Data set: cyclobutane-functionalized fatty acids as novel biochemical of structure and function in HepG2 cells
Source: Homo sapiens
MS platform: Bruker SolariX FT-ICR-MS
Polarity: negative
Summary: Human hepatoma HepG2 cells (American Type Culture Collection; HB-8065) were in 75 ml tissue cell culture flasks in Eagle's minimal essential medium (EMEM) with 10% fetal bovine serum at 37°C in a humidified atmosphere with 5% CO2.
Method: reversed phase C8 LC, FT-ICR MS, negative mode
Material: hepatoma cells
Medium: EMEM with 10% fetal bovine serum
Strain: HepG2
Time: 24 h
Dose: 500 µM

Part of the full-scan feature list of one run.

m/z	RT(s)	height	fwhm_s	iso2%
449.144	665	3.8e5	18	-
449.144	697	5.1e5	11	-
448.168	763	2.1e5	8	-
421.150	764	1.8e5	8	-
431.178	765	3.8e5	10	-
499.164	765	3.7e5	13	-
522.312	952	2.9e5	22	-
293.177	958	1.9e5	10	-
341.266	965	3.0e5	13	-
325.181	976	2.1e5	16	-
500.271	977	2.7e5	14	-
854.567	977	2.5e5	17	-
829.557	977	2.4e5	18	-
219.174	979	4.7e5	8	-
832.585	980	2.4e5	15	-
776.525	980	2.3e5	15	-
790.504	980	1.9e5	25	-
299.199	981	3.4e5	13	-
802.539	981	2.4e5	14	-
806.570	982	8.7e5	15	16
828.553	982	3.8e5	18	-
918.616	983	2.5e5	16	-
297.241	996	2.2e5	17	-
445.311	1017	4.1e5	21	-
325.272	1034	7.8e5	12	-
325.272	1038	8.1e5	9	-
326.275	1040	2.0e5	19	-
452.272	1054	2.1e6	13	3
323.256	1054	4.9e5	19	-
807.574	1055	3.4e5	73	-
325.272	1061	5.6e5	8	-
325.272	1068	1.4e6	7	-
325.272	1073	1.7e6	10	-
651.543	1073	5.6e5	11	-
478.287	1075	2.3e6	14	-
599.309	1085	2.6e5	11	-
854.567	1142	3.0e5	84	-
776.525	1149	2.3e5	131	-
540.322	1150	2.1e6	25	-
794.525	1153	2.7e5	86	-
